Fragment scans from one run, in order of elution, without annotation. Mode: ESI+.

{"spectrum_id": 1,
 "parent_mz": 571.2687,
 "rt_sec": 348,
 "peakList": [[112.074, 57], [135.043, 12], [155.070, 9], [159.044, 11], [169.064, 9], [175.037, 23], [201.055, 100], [202.051, 9], [225.050, 11], [227.074, 10], [260.127, 28], [261.127, 7], [275.181, 9], [284.125, 17], [286.141, 62], [287.140, 15], [338.133, 11], [343.225, 8], [345.111, 13], [364.160, 10], [373.102, 25], [374.108, 8], [401.098, 9], [458.196, 33], [459.206, 16], [486.188, 13], [569.349, 7], [571.277, 16]]}

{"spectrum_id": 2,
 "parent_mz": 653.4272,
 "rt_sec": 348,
 "peakList": [[123.024, 6], [151.037, 4], [181.031, 5], [184.077, 6], [189.163, 4], [217.157, 9], [240.093, 7], [257.150, 100], [301.214, 6], [317.211, 7], [319.224, 17], [320.224, 11], [321.204, 5], [325.220, 4], [335.151, 6], [335.190, 8], [336.161, 5], [337.140, 9], [341.175, 6], [343.223, 19], [344.222, 5], [353.170, 6], [357.204, 49], [358.203, 13], [359.187, 4], [359.210, 4], [359.259, 5], [360.258, 4]]}

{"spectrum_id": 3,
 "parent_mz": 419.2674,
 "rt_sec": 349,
 "peakList": [[96.084, 8], [137.128, 10], [143.081, 11], [149.131, 9], [155.084, 11], [165.090, 12], [175.146, 9], [189.153, 14], [196.066, 11], [233.150, 9], [317.180, 35], [335.189, 100], [339.217, 9], [353.165, 13], [353.200, 41], [358.202, 10], [358.298, 10], [375.245, 11], [384.327, 21], [401.345, 17], [402.358, 8], [417.246, 14], [417.293, 10]]}

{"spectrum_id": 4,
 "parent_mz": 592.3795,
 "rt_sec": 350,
 "peakList": [[95.086, 2], [107.087, 2], [112.089, 2], [115.086, 4], [121.102, 3], [130.096, 2], [139.086, 3], [154.095, 3], [157.096, 11], [158.080, 10], [175.118, 3], [182.092, 13], [183.099, 2], [199.118, 27], [200.100, 7], [217.129, 100], [218.130, 14], [219.130, 2], [242.160, 4], [243.080, 3], [261.095, 6], [273.149, 2], [293.208, 2], [303.115, 3], [320.141, 10], [331.141, 2], [335.190, 3], [353.208, 2]]}

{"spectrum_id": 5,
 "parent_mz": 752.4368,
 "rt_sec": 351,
 "peakList": [[130.045, 2], [144.009, 2], [162.021, 17], [163.026, 2], [165.091, 38], [166.093, 5], [177.092, 1], [179.047, 52], [180.053, 5], [181.043, 1], [205.117, 2], [233.059, 25], [233.146, 1], [234.064, 2], [235.057, 2], [245.060, 3], [290.079, 3], [291.065, 3], [308.091, 100], [309.094, 18], [310.085, 6], [319.222, 2], [417.264, 3], [419.282, 2], [427.358, 9], [428.359, 2], [455.314, 1], [610.464, 1]]}

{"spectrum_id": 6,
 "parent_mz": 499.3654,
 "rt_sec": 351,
 "peakList": [[95.087, 8], [104.105, 17], [124.999, 6], [165.088, 22], [177.136, 7], [184.072, 100], [185.074, 9], [187.034, 10], [191.103, 10], [195.004, 14], [202.015, 7], [264.267, 11], [282.276, 9], [337.273, 43], [338.275, 14], [339.295, 17], [340.291, 6], [385.296, 7], [415.313, 22], [416.326, 6], [439.349, 6], [459.246, 54], [469.364, 19], [475.206, 15], [481.359, 6], [496.340, 15], [497.321, 13], [497.355, 25]]}

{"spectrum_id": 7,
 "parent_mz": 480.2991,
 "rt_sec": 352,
 "peakList": [[95.084, 5], [97.099, 3], [98.982, 3], [107.082, 2], [109.099, 3], [121.100, 4], [133.098, 1], [135.115, 4], [137.094, 4], [137.133, 2], [144.081, 1], [149.128, 2], [155.009, 4], [163.148, 2], [164.083, 3], [165.090, 82], [166.092, 11], [173.022, 2], [198.052, 3], [205.120, 3], [216.063, 3], [247.242, 2], [265.250, 5], [308.294, 24], [309.296, 4], [339.288, 100], [340.291, 22], [341.294, 3]]}

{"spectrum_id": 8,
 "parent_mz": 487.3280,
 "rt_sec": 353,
 "peakList": [[109.099, 10], [133.092, 9], [145.101, 11], [149.094, 11], [149.129, 11], [159.113, 8], [161.127, 10], [173.131, 29], [175.148, 14], [177.163, 100], [178.049, 9], [178.165, 28], [187.121, 7], [187.147, 41], [188.154, 10], [189.162, 23], [196.061, 10], [231.209, 7], [233.158, 8], [247.169, 30], [248.170, 9], [314.274, 11], [337.274, 29], [338.270, 11], [357.284, 7], [363.309, 9], [466.242, 6], [485.314, 13]]}

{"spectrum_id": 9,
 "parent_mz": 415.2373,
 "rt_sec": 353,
 "peakList": [[95.085, 10], [117.070, 10], [119.086, 21], [131.083, 15], [135.083, 10], [135.116, 20], [137.060, 15], [145.099, 11], [147.082, 9], [147.110, 12], [159.112, 14], [161.094, 9], [161.125, 11], [173.127, 13], [175.108, 10], [177.165, 15], [185.129, 8], [187.154, 10], [189.124, 10], [189.165, 11], [211.146, 12], [215.180, 10], [313.214, 100], [314.218, 18], [337.210, 14], [355.221, 18], [397.310, 10], [398.169, 12]]}

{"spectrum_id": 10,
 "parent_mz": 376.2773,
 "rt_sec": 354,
 "peakList": [[93.071, 2], [95.083, 2], [107.047, 8], [107.085, 2], [109.100, 2], [111.042, 3], [123.042, 100], [124.046, 5], [133.063, 3], [133.100, 2], [135.115, 2], [137.061, 5], [145.065, 3], [147.078, 4], [149.059, 16], [151.076, 2], [159.079, 2], [159.117, 2], [163.074, 17], [164.081, 3], [177.087, 2], [183.116, 2], [191.179, 2], [192.178, 2], [203.113, 2], [285.181, 2], [303.195, 9], [304.201, 2]]}

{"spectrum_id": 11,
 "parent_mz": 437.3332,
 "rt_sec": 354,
 "peakList": [[105.067, 18], [107.083, 10], [119.084, 19], [133.101, 10], [143.079, 8], [149.133, 9], [157.102, 7], [159.112, 17], [161.131, 9], [163.144, 14], [173.129, 15], [175.148, 20], [187.145, 9], [189.163, 11], [191.114, 8], [199.153, 9], [201.161, 16], [203.178, 8], [213.158, 9], [215.177, 44], [229.192, 17], [239.179, 8], [266.284, 100], [267.290, 26], [268.287, 10], [284.294, 25], [374.197, 7], [391.333, 34]]}

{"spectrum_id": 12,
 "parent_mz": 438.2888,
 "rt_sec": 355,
 "peakList": [[84.077, 2], [95.086, 1], [98.983, 2], [109.097, 3], [116.069, 2], [131.081, 1], [145.099, 3], [149.093, 1], [155.009, 6], [158.093, 1], [175.118, 2], [178.170, 1], [187.148, 1], [189.166, 1], [199.146, 2], [201.160, 1], [203.178, 2], [213.166, 1], [215.179, 3], [225.130, 1], [266.283, 100], [267.286, 25], [284.294, 25], [285.300, 4], [311.184, 1], [313.216, 1], [364.256, 4], [420.282, 3]]}

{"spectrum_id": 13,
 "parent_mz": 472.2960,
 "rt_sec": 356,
 "peakList": [[98.982, 5], [105.070, 2], [107.084, 2], [119.083, 2], [132.041, 5], [134.059, 7], [135.114, 2], [136.031, 1], [143.084, 2], [153.043, 6], [155.011, 9], [160.037, 11], [161.043, 1], [165.090, 12], [178.049, 40], [179.049, 5], [187.147, 2], [189.164, 2], [191.104, 2], [196.059, 100], [197.062, 9], [213.159, 1], [354.236, 3], [372.256, 3], [373.253, 1], [454.294, 5], [457.335, 1], [472.302, 16]]}

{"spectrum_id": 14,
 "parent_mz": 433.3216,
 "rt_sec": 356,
 "peakList": [[105.068, 9], [106.049, 13], [107.083, 13], [119.085, 9], [121.099, 13], [123.078, 15], [133.101, 20], [135.115, 11], [145.061, 13], [145.099, 13], [147.116, 13], [161.132, 25], [173.130, 19], [175.148, 11], [187.145, 13], [189.163, 40], [199.146, 8], [213.160, 11], [251.237, 13], [253.196, 13], [255.208, 8], [271.207, 26], [273.219, 22], [283.241, 40], [284.244, 8], [289.216, 100], [290.217, 18], [301.251, 23]]}

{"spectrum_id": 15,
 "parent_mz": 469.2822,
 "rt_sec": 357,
 "peakList": [[95.082, 3], [98.983, 35], [132.045, 2], [145.096, 2], [148.123, 2], [149.096, 8], [150.097, 4], [155.009, 100], [156.014, 4], [157.016, 3], [160.030, 2], [171.112, 2], [173.020, 6], [178.050, 6], [189.126, 7], [190.132, 2], [192.068, 2], [196.060, 21], [203.147, 2], [229.045, 9], [255.209, 2], [279.265, 3], [295.153, 2], [327.284, 3], [393.277, 2], [420.217, 2], [449.283, 4], [467.291, 4]]}

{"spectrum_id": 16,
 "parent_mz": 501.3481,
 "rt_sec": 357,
 "peakList": [[93.068, 4], [120.961, 5], [149.136, 3], [168.105, 4], [171.120, 5], [184.068, 4], [189.124, 3], [197.127, 3], [205.195, 3], [224.063, 3], [226.083, 3], [233.133, 5], [337.270, 22], [338.280, 5], [339.286, 7], [340.295, 4], [345.203, 3], [357.205, 3], [402.136, 3], [402.186, 3], [415.315, 10], [427.341, 3], [459.247, 16], [498.324, 3], [498.360, 3], [499.295, 6], [499.374, 35], [501.355, 100]]}

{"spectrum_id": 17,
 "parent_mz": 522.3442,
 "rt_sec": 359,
 "peakList": [[86.095, 2], [104.105, 15], [124.998, 5], [184.072, 100], [185.075, 5], [258.109, 2], [339.289, 3], [504.345, 3], [505.346, 1]]}

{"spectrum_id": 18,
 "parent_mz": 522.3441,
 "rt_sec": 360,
 "peakList": [[86.095, 2], [104.105, 16], [124.998, 5], [184.072, 100], [185.076, 5], [258.110, 2], [339.289, 4], [504.344, 3]]}

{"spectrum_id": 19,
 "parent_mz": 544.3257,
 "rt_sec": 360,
 "peakList": [[86.094, 2], [104.105, 32], [105.109, 3], [146.981, 23], [184.072, 3], [240.099, 2], [265.254, 1], [339.220, 1], [339.289, 21], [340.293, 5], [441.233, 3], [442.240, 1], [475.212, 2], [476.217, 1], [485.263, 100], [486.266, 27], [487.271, 4], [504.346, 3]]}

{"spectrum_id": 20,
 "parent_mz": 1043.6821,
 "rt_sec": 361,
 "peakList": [[104.105, 11], [184.073, 25], [185.075, 2], [504.343, 6], [505.349, 1], [522.354, 100], [523.358, 25], [524.361, 4], [536.370, 1], [544.331, 1]]}

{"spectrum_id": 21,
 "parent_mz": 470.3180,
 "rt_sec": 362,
 "peakList": [[85.027, 91], [95.083, 25], [98.982, 100], [107.083, 23], [109.100, 26], [119.084, 28], [129.070, 23], [131.083, 45], [144.101, 48], [145.101, 31], [147.115, 21], [155.009, 90], [155.084, 31], [159.114, 22], [161.131, 28], [167.081, 22], [173.019, 23], [173.132, 32], [175.147, 42], [183.066, 24], [187.150, 24], [189.161, 30], [201.163, 19], [205.160, 32], [215.181, 24], [219.175, 21], [327.287, 34], [411.252, 19]]}

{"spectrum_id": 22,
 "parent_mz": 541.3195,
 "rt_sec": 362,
 "peakList": [[104.106, 48], [144.079, 42], [145.080, 4], [146.982, 28], [149.131, 3], [164.995, 3], [166.046, 4], [176.989, 4], [184.074, 17], [190.964, 3], [209.100, 3], [216.977, 5], [236.236, 7], [240.098, 5], [254.990, 5], [296.951, 3], [322.957, 3], [339.224, 3], [339.286, 30], [379.304, 7], [380.308, 5], [408.308, 7], [441.210, 3], [475.215, 11], [485.264, 100], [486.271, 7], [504.342, 13], [539.369, 3]]}

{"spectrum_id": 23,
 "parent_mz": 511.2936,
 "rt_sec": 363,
 "peakList": [[95.084, 2], [97.097, 2], [98.983, 9], [107.084, 2], [109.099, 4], [121.099, 2], [123.116, 2], [135.115, 4], [149.131, 2], [155.010, 12], [165.165, 1], [173.018, 6], [184.072, 4], [247.057, 3], [247.240, 2], [265.252, 4], [339.289, 100], [340.292, 21], [341.294, 2]]}

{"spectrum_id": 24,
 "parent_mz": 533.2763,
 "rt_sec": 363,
 "peakList": [[81.065, 4], [83.046, 4], [104.109, 5], [105.070, 4], [132.095, 3], [135.111, 3], [176.991, 40], [184.071, 12], [185.082, 4], [195.003, 100], [195.110, 4], [210.971, 4], [228.980, 4], [269.040, 12], [303.026, 4], [339.287, 48], [340.291, 15], [356.298, 12], [379.278, 4], [441.240, 10], [457.203, 5], [459.256, 8], [475.208, 12], [485.355, 4], [514.435, 4], [515.271, 4], [531.327, 4], [533.284, 55]]}

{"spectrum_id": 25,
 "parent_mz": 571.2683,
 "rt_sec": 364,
 "peakList": [[112.074, 33], [140.105, 10], [166.083, 14], [166.121, 8], [173.059, 9], [192.101, 52], [193.102, 13], [201.054, 58], [202.059, 8], [225.054, 34], [229.046, 9], [251.069, 20], [255.065, 22], [310.143, 56], [311.145, 9], [336.159, 40], [337.160, 9], [338.137, 41], [339.142, 10], [345.110, 22], [373.106, 61], [374.110, 13], [401.101, 26], [402.106, 8], [458.196, 39], [459.199, 10], [486.189, 100], [487.197, 30]]}

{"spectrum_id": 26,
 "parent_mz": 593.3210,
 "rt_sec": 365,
 "peakList": [[180.101, 41], [181.105, 4], [273.159, 2], [299.139, 2], [301.154, 100], [302.157, 17], [303.162, 2], [305.184, 1], [308.127, 5], [466.230, 3], [467.238, 2]]}

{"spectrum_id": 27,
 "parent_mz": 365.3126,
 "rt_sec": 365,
 "peakList": [[141.070, 20], [143.087, 20], [145.099, 12], [155.084, 26], [156.091, 9], [169.102, 33], [170.108, 47], [171.115, 48], [182.107, 12], [183.117, 35], [184.123, 33], [185.128, 11], [195.111, 17], [196.123, 27], [197.130, 22], [209.133, 8], [210.141, 28], [211.147, 100], [212.148, 8], [237.161, 19], [252.186, 36], [253.189, 18], [283.242, 33], [284.245, 13], [297.257, 16], [309.260, 20], [323.274, 11], [365.317, 21]]}

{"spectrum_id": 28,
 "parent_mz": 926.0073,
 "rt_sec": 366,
 "peakList": [[143.116, 15], [171.112, 22], [183.151, 10], [203.138, 17], [260.160, 10], [274.085, 22], [313.186, 11], [343.148, 17], [359.230, 10], [371.138, 77], [372.139, 14], [384.223, 11], [451.281, 10], [456.224, 26], [484.222, 100], [485.224, 29], [491.272, 9], [511.325, 10], [513.300, 12], [597.306, 47], [598.304, 20], [668.337, 35], [669.341, 13], [739.380, 22], [754.440, 9], [810.413, 14], [811.417, 9], [825.481, 9]]}

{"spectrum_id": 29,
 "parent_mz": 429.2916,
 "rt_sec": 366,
 "peakList": [[107.083, 23], [109.063, 19], [125.095, 15], [145.099, 21], [147.116, 22], [149.096, 22], [165.126, 17], [173.095, 24], [173.132, 14], [181.121, 14], [185.133, 30], [187.147, 20], [189.128, 19], [199.148, 16], [217.156, 14], [229.156, 36], [249.165, 16], [267.174, 50], [268.178, 16], [285.184, 33], [295.203, 14], [297.223, 32], [315.229, 37], [393.278, 53], [394.283, 13], [411.289, 100], [412.293, 27], [429.298, 14]]}

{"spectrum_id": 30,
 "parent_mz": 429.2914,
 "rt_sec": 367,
 "peakList": [[107.084, 16], [121.063, 14], [145.100, 23], [147.116, 18], [159.116, 14], [161.132, 14], [165.126, 20], [171.114, 14], [173.096, 20], [181.120, 20], [185.132, 27], [197.131, 14], [199.147, 15], [211.146, 14], [229.158, 35], [239.179, 20], [243.170, 15], [247.171, 17], [249.165, 15], [267.173, 50], [285.184, 29], [295.207, 20], [297.222, 20], [315.231, 34], [393.278, 47], [394.279, 16], [411.288, 100], [412.290, 30]]}

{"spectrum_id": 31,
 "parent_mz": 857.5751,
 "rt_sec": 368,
 "peakList": [[171.116, 2], [185.128, 2], [191.147, 2], [203.141, 3], [209.149, 2], [229.159, 7], [254.200, 2], [271.167, 2], [285.186, 3], [297.219, 9], [315.230, 39], [316.231, 6], [353.186, 2], [375.265, 2], [393.277, 7], [401.198, 2], [411.288, 23], [412.294, 6], [413.299, 2], [419.268, 2], [427.286, 2], [429.300, 100], [430.301, 39], [431.260, 2], [431.310, 7], [501.371, 3], [502.357, 2], [855.454, 2]]}

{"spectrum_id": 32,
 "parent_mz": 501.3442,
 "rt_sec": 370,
 "peakList": [[82.946, 5], [98.987, 5], [100.987, 5], [109.101, 8], [116.076, 5], [119.084, 7], [121.104, 7], [123.119, 5], [149.130, 5], [155.005, 14], [165.089, 10], [165.126, 7], [168.006, 5], [169.073, 5], [173.019, 11], [237.108, 6], [258.154, 5], [327.288, 59], [328.291, 14], [337.289, 5], [340.301, 11], [414.244, 5], [445.274, 7], [469.372, 6], [498.311, 8], [498.363, 10], [499.379, 100]]}

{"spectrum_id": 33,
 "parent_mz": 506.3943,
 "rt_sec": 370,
 "peakList": [[104.105, 100], [105.109, 4], [132.101, 28], [165.088, 2], [184.070, 1], [187.149, 1], [189.165, 1], [503.358, 4]]}

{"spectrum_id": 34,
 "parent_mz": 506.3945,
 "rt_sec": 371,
 "peakList": [[104.105, 100], [105.109, 5], [132.100, 28], [133.105, 2]]}

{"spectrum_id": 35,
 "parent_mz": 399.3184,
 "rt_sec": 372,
 "peakList": [[81.058, 6], [95.085, 8], [107.082, 5], [115.965, 14], [116.972, 5], [121.067, 6], [121.106, 7], [123.114, 9], [133.970, 15], [135.112, 7], [137.057, 100], [137.136, 7], [138.062, 11], [145.096, 8], [149.095, 10], [149.133, 7], [159.967, 6], [163.076, 18], [165.131, 6], [168.975, 5], [173.114, 7], [177.090, 64], [178.092, 8], [191.105, 21], [192.108, 7], [227.954, 5], [337.204, 5], [339.214, 6]]}

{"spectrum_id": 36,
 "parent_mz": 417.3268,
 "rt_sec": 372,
 "peakList": [[100.072, 3], [109.061, 7], [109.099, 14], [121.065, 4], [135.115, 5], [137.057, 100], [138.059, 6], [138.091, 4], [147.117, 5], [149.131, 4], [151.073, 9], [163.075, 18], [165.094, 6], [175.069, 4], [175.109, 5], [177.091, 65], [178.093, 12], [189.088, 7], [191.106, 31], [193.135, 6], [205.119, 3], [215.188, 4], [241.115, 4], [337.202, 7], [351.181, 6], [356.219, 4], [397.310, 5], [415.253, 5]]}

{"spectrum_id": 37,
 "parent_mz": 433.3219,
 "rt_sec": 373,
 "peakList": [[93.068, 13], [109.098, 18], [113.057, 13], [121.100, 19], [137.059, 50], [145.099, 14], [147.118, 39], [157.101, 25], [159.114, 39], [161.131, 18], [165.094, 14], [171.113, 16], [173.132, 23], [177.089, 22], [187.145, 18], [189.158, 13], [215.177, 16], [227.179, 16], [253.195, 51], [254.198, 29], [255.210, 100], [256.212, 18], [271.206, 79], [272.209, 17], [273.219, 77], [397.306, 43], [398.315, 15], [415.313, 14]]}

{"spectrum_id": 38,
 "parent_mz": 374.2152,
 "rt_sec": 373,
 "peakList": [[93.066, 9], [94.066, 5], [95.086, 8], [120.077, 6], [121.096, 7], [130.063, 100], [147.121, 7], [159.084, 6], [190.128, 5], [193.124, 5], [200.146, 5], [211.089, 7], [213.151, 5], [216.125, 6], [226.109, 5], [227.118, 9], [229.168, 10], [241.130, 11], [242.138, 5], [245.166, 74], [246.166, 22], [247.936, 5], [257.164, 34], [271.933, 6], [351.194, 9], [358.280, 5], [369.196, 6], [372.201, 6]]}

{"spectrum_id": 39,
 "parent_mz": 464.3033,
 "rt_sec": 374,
 "peakList": [[109.098, 8], [119.084, 4], [121.104, 4], [136.072, 7], [149.095, 20], [151.073, 10], [155.009, 6], [161.127, 5], [165.055, 13], [165.090, 6], [182.081, 7], [187.114, 7], [189.093, 6], [189.130, 15], [191.104, 8], [205.120, 5], [236.127, 4], [256.143, 4], [292.259, 12], [292.298, 100], [293.304, 27], [308.094, 5], [310.310, 20], [311.314, 8], [327.270, 7], [390.272, 4], [411.368, 7], [464.308, 8]]}

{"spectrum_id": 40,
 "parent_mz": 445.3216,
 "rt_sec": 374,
 "peakList": [[95.082, 4], [107.083, 3], [133.100, 3], [149.097, 8], [149.133, 4], [150.097, 3], [151.074, 100], [152.076, 8], [157.106, 3], [159.115, 3], [163.077, 4], [163.111, 3], [165.089, 5], [173.130, 3], [177.093, 5], [178.091, 4], [189.094, 4], [189.126, 6], [191.106, 42], [192.110, 3], [196.060, 7], [205.123, 19], [206.125, 3], [231.139, 3], [255.214, 3], [387.218, 2], [409.305, 5], [429.383, 7]]}

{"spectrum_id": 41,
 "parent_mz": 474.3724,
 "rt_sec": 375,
 "peakList": [[95.086, 10], [104.104, 100], [107.083, 11], [129.069, 10], [132.097, 26], [133.099, 12], [135.079, 8], [139.078, 8], [147.116, 11], [149.096, 37], [165.084, 14], [173.130, 10], [175.150, 10], [177.161, 26], [178.044, 10], [187.146, 30], [189.165, 22], [190.161, 9], [191.177, 8], [201.161, 18], [203.179, 49], [204.180, 8], [205.159, 70], [206.163, 8], [207.180, 12], [217.192, 7], [314.257, 12], [409.350, 10]]}

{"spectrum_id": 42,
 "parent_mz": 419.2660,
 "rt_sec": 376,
 "peakList": [[95.048, 14], [109.066, 16], [125.018, 14], [137.059, 46], [137.100, 12], [145.099, 28], [161.129, 15], [162.064, 16], [163.067, 15], [177.087, 17], [189.166, 21], [191.107, 15], [209.079, 14], [221.056, 15], [255.203, 13], [281.232, 13], [295.143, 24], [317.240, 24], [337.205, 31], [339.221, 14], [341.242, 25], [352.188, 18], [357.239, 79], [358.239, 25], [359.246, 24], [401.273, 17], [417.215, 16], [417.260, 100]]}

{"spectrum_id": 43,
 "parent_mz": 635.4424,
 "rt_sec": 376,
 "peakList": [[109.102, 6], [134.059, 6], [151.075, 5], [171.117, 6], [173.130, 5], [205.099, 6], [209.086, 6], [261.099, 16], [317.206, 17], [318.214, 7], [319.196, 11], [321.238, 7], [337.205, 80], [338.207, 14], [339.194, 15], [350.140, 5], [352.193, 5], [353.170, 10], [355.212, 100], [356.219, 29], [357.196, 5], [360.211, 5], [365.230, 5], [370.208, 5], [373.211, 7], [419.292, 6], [617.453, 5], [633.449, 5]]}

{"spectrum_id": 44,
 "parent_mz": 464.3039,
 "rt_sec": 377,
 "peakList": [[95.084, 4], [98.983, 5], [123.116, 2], [136.073, 1], [149.093, 3], [155.008, 7], [160.088, 1], [161.132, 1], [165.055, 2], [165.093, 2], [175.111, 2], [180.173, 1], [187.139, 1], [189.130, 4], [196.064, 2], [198.049, 1], [203.141, 2], [292.207, 1], [292.299, 100], [293.300, 21], [310.310, 30], [311.312, 9], [312.321, 1], [355.211, 1], [390.273, 7], [391.278, 2], [446.303, 4], [462.379, 1]]}

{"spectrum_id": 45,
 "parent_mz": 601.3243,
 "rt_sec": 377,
 "peakList": [[89.059, 1], [98.984, 5], [109.029, 2], [109.098, 2], [111.115, 2], [123.043, 1], [123.116, 2], [127.039, 2], [147.074, 1], [155.009, 17], [156.013, 2], [161.135, 1], [173.017, 3], [181.096, 1], [261.041, 5], [267.270, 6], [285.277, 1], [303.141, 2], [317.064, 1], [317.212, 2], [335.077, 2], [337.202, 1], [341.305, 100], [342.306, 22], [343.314, 4], [421.265, 3], [429.319, 1], [542.426, 2]]}

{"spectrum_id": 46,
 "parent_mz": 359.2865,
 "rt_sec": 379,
 "peakList": [[95.085, 36], [105.068, 25], [107.084, 82], [109.100, 51], [119.087, 32], [121.100, 72], [133.100, 54], [135.078, 20], [135.116, 100], [147.115, 33], [149.131, 88], [159.113, 16], [161.130, 25], [163.112, 22], [163.146, 41], [173.132, 16], [175.147, 22], [177.128, 24], [177.163, 26], [181.122, 23], [187.148, 19], [189.161, 36], [195.134, 17], [203.179, 19], [213.164, 16], [235.167, 21], [249.184, 15], [341.291, 16]]}

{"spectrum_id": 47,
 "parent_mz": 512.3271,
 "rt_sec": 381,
 "peakList": [[107.083, 26], [109.101, 33], [121.099, 46], [135.115, 93], [136.037, 55], [147.113, 40], [149.132, 57], [154.049, 69], [161.131, 41], [163.110, 38], [163.147, 49], [173.131, 27], [175.148, 38], [177.126, 92], [184.072, 95], [189.163, 33], [191.142, 40], [213.163, 35], [218.080, 42], [231.174, 29], [236.092, 100], [250.104, 43], [304.153, 36], [318.168, 31], [323.273, 50], [341.283, 69], [494.328, 98], [495.326, 37]]}

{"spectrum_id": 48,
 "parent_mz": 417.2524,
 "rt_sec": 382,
 "peakList": [[107.083, 3], [109.061, 2], [109.100, 3], [121.097, 3], [133.102, 3], [135.116, 5], [137.059, 18], [149.131, 4], [159.118, 4], [161.131, 3], [163.074, 7], [171.115, 2], [175.150, 4], [177.089, 19], [178.090, 4], [191.107, 8], [201.165, 2], [215.178, 4], [229.195, 2], [253.190, 3], [315.228, 20], [316.231, 3], [323.274, 3], [339.233, 7], [341.279, 4], [357.236, 12], [370.311, 10], [417.259, 100]]}

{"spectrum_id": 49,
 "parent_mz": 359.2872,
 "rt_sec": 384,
 "peakList": [[93.068, 23], [95.083, 43], [107.084, 54], [109.100, 49], [119.083, 16], [121.099, 52], [123.115, 14], [133.100, 39], [135.115, 100], [145.101, 13], [147.116, 29], [149.132, 68], [151.110, 12], [159.116, 12], [161.131, 22], [163.112, 13], [163.147, 39], [175.146, 18], [177.127, 22], [177.162, 18], [181.122, 12], [189.162, 21], [195.136, 21], [203.179, 18], [217.194, 12], [249.183, 18], [263.201, 14], [359.292, 19]]}

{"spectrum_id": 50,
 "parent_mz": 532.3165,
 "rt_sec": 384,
 "peakList": [[95.084, 5], [119.083, 2], [121.097, 2], [135.115, 6], [136.039, 4], [148.036, 3], [149.127, 2], [150.056, 3], [154.048, 2], [161.132, 2], [166.048, 5], [174.052, 2], [192.063, 2], [202.083, 2], [216.137, 2], [219.208, 2], [228.106, 2], [242.118, 17], [243.123, 5], [246.073, 2], [258.146, 2], [260.125, 8], [326.248, 4], [354.244, 29], [355.243, 10], [372.252, 100], [373.255, 24], [374.261, 2]]}

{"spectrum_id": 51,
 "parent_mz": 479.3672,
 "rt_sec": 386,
 "peakList": [[95.080, 3], [97.101, 4], [109.102, 4], [123.114, 3], [135.078, 4], [135.115, 9], [149.094, 20], [150.101, 5], [161.134, 6], [163.075, 5], [165.090, 100], [166.093, 14], [175.122, 4], [177.091, 12], [179.070, 5], [185.097, 4], [189.090, 5], [189.127, 3], [191.106, 12], [201.137, 3], [203.105, 7], [205.122, 19], [206.125, 5], [206.157, 3], [217.122, 5], [227.136, 4], [231.137, 7], [425.341, 7]]}

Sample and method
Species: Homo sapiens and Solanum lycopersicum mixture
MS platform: maXis
Sample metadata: extract: 70/30 methanol/water, SPE Oasis HLB; serum percent: 0; material: mixture of human serum (NIST SRM 1950), human fecal extracts and tomato seedling extract
Title: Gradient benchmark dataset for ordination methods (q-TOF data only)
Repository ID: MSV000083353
